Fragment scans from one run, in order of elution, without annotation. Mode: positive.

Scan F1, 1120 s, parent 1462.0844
mz,intensity
706.624,929
707.437,26
720.678,149
756.653,999
757.356,23
770.656,151
841.663,15
889.677,45
939.818,56
1403.195,55

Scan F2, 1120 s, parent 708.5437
mz,intensity
125.000,34
184.074,999
185.077,269
186.078,126

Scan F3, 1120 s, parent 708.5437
mz,intensity
184.062,999
185.048,307
186.051,133

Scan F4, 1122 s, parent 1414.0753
mz,intensity
706.077,32
706.678,558
707.665,999
708.654,560
709.458,18
720.672,73
721.684,128
722.678,99
792.731,11
889.783,28
890.748,53
891.768,44
1355.115,37

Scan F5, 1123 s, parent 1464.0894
mz,intensity
706.648,549
707.635,830
708.734,398
720.747,91
721.667,120
722.610,82
756.645,539
757.691,999
758.744,597
770.839,83
771.677,125
772.743,71
792.789,14
831.701,14
843.760,16
881.811,11
889.650,22
890.854,52
891.770,18
939.852,34
940.822,59
941.743,67
1403.985,23
1405.180,103

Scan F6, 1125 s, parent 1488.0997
mz,intensity
704.795,17
706.612,886
707.646,15
720.632,135
732.651,76
744.679,40
746.854,10
756.603,93
770.828,16
781.467,17
782.664,999
783.680,28
784.686,22
791.723,10
796.738,154
867.813,15
889.633,36
906.705,11
915.772,10
965.741,66
966.782,17
967.898,10
1429.198,56

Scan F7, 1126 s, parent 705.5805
mz,intensity
124.999,15
184.073,999
185.077,241
186.078,111
466.049,10

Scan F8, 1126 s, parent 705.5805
mz,intensity
184.102,999
185.068,455
186.062,169
687.725,158

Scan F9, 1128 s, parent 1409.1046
mz,intensity
685.634,21
703.650,762
704.765,40
706.550,912
707.678,12
717.771,35
720.689,93
788.775,10
791.841,15
809.778,17
830.595,10
886.901,40
887.814,29
889.091,205
889.706,999
890.472,35
1350.408,17

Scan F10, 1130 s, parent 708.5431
mz,intensity
125.000,29
184.074,999
185.077,277
186.078,129

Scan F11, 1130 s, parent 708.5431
mz,intensity
184.030,999
185.010,363
186.062,135

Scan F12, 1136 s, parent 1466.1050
mz,intensity
732.674,665
733.688,999
734.678,589
735.583,12
746.699,107
747.687,110
748.786,76
818.865,14
915.739,29
916.808,51
917.791,38
1406.272,11
1407.249,49

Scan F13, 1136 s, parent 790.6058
mz,intensity
603.668,38
604.645,39
605.645,218
649.632,187
732.653,999
733.933,15

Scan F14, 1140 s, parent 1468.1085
mz,intensity
98.984,25
125.000,87
184.074,999
185.077,221
186.078,116
187.081,12
198.089,13
734.558,15

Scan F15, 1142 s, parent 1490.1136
mz,intensity
732.654,897
733.634,22
746.722,110
758.612,999
759.488,29
772.631,150
843.870,12
915.818,40
941.672,44
1431.260,64

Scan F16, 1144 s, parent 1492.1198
mz,intensity
732.011,38
732.736,601
733.683,911
734.700,467
735.425,20
746.750,77
747.759,114
748.679,65
758.673,651
759.709,999
760.684,572
761.712,11
772.836,83
773.772,141
774.819,78
818.825,22
819.939,18
844.861,12
883.712,11
915.844,32
916.887,49
917.781,28
941.867,40
942.851,50
943.826,30
1432.424,29
1433.310,84

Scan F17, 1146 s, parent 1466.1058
mz,intensity
732.637,594
733.664,999
734.636,581
735.304,33
746.696,116
747.714,142
748.652,101
857.644,14
915.743,18
916.750,67
917.866,49
1407.220,53

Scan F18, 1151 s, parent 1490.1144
mz,intensity
732.679,919
733.320,43
746.715,145
758.684,999
772.698,142
817.767,11
915.722,60
941.816,61
1431.255,66

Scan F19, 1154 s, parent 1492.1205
mz,intensity
732.710,512
733.707,936
734.695,396
746.651,59
747.705,135
748.648,45
758.689,615
759.709,999
760.692,409
772.771,90
773.701,119
774.754,95
817.795,15
818.929,10
844.918,16
845.910,11
858.795,11
882.743,10
915.881,36
916.725,65
917.818,40
941.715,26
942.732,59
943.705,27
1432.415,27
1433.298,60

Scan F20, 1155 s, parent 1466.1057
mz,intensity
732.080,36
732.695,645
733.656,999
734.623,558
735.281,24
746.670,86
747.688,150
748.693,74
817.873,11
818.858,11
915.779,22
916.774,60
917.797,37
1406.621,22
1407.362,43

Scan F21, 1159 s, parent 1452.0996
mz,intensity
720.656,937
721.306,39
731.311,11
732.641,999
733.270,41
734.036,15
734.724,130
746.133,13
746.754,111
805.678,21
817.738,12
856.683,12
903.633,57
915.709,46
1393.190,55

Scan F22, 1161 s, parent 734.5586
mz,intensity
184.084,999
185.077,272
186.106,100
498.484,11

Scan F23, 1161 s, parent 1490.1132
mz,intensity
732.640,884
733.635,12
746.731,117
758.652,999
759.694,17
772.669,142
817.684,13
915.811,53
941.788,64
1431.287,58

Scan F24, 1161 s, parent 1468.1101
mz,intensity
98.984,25
125.000,74
184.074,999
185.077,215
186.078,110
198.089,15
733.550,13
734.558,12

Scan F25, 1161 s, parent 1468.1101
mz,intensity
732.015,12
732.719,291
733.641,770
734.656,999
735.672,730
736.642,211
737.704,12
746.770,25
747.654,97
748.702,144
749.611,84
750.730,58
858.814,13
859.747,13
915.694,17
916.777,23
917.708,56
918.768,44
919.845,35
1408.286,15
1409.212,62

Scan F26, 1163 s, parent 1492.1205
mz,intensity
731.593,12
732.640,644
733.649,997
734.652,421
746.634,67
747.723,132
748.707,52
758.645,650
759.661,999
760.632,561
761.373,29
772.668,55
773.663,116
774.672,61
818.619,13
843.950,13
844.839,12
883.723,11
915.993,12
916.834,54
917.753,12
941.764,21
942.759,62
943.836,25
1432.171,43
1433.396,100

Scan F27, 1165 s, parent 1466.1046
mz,intensity
732.659,610
733.692,999
734.668,555
735.628,13
746.669,76
747.686,134
748.780,67
818.867,18
819.792,16
915.718,29
916.731,45
917.835,40
1406.628,14
1407.275,45

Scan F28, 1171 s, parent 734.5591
mz,intensity
184.029,999
185.018,288
186.047,113
478.366,12
497.451,17

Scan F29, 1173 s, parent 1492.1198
mz,intensity
732.634,639
733.642,926
734.671,527
735.512,11
746.599,122
747.717,126
748.710,80
758.621,707
759.654,999
760.673,590
761.507,20
772.737,96
773.777,170
774.780,98
818.830,12
819.842,14
831.650,10
883.760,17
915.739,30
916.719,42
917.760,34
941.825,37
942.851,65
943.843,42
1432.683,34
1433.394,92

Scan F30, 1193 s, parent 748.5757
mz,intensity
125.000,36
184.074,999
185.077,259
186.078,101

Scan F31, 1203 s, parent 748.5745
mz,intensity
125.000,29
184.073,999
185.077,255
186.078,101

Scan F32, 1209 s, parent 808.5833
mz,intensity
184.059,999
496.553,10
552.477,14
623.625,29
624.568,104
625.597,40
628.649,13
747.632,63
748.631,617
749.609,253
750.628,12

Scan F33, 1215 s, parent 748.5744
mz,intensity
125.000,34
184.074,999
185.077,254
186.078,101

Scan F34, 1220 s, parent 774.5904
mz,intensity
184.086,999
185.062,223
186.060,54
385.323,58
390.330,179
649.710,23
650.715,40
756.814,30

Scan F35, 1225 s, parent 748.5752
mz,intensity
125.000,31
184.074,999
185.077,232
186.078,102

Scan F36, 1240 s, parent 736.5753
mz,intensity
125.000,31
184.073,999
185.077,258
186.078,107

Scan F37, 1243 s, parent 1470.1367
mz,intensity
734.668,591
735.679,999
736.683,484
737.421,19
748.648,78
749.672,135
750.692,67
820.832,14
917.768,28
918.735,44
919.763,49
1411.225,40

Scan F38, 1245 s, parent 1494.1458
mz,intensity
734.650,902
735.610,18
748.722,151
760.091,45
760.712,999
761.701,19
774.717,154
819.763,11
917.673,64
943.762,62
1435.210,52

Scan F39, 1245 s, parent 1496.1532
mz,intensity
734.683,624
735.692,806
736.674,418
748.690,77
749.752,158
750.742,54
760.708,649
761.705,999
762.712,440
763.669,10
774.738,60
775.733,146
776.739,66
846.823,13
917.748,19
918.791,37
919.818,41
943.985,24
944.786,51
945.850,42
1436.481,62
1437.383,67

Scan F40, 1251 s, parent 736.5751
mz,intensity
125.000,34
184.073,999
185.077,263
186.078,102

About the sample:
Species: Homo sapiens
Mass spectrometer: LTQ Orbitrap Velos
Sample: material: cultured cells (lipid extract); method: positive ion mode lipidomics, LC-MS/MS; dose: 30 uM; strain: Huh7 cell line; time: 72 h
Project: A global lipid map defines a network essential for Zika virus replication
Keywords: lipidomics, Zika virus
Repository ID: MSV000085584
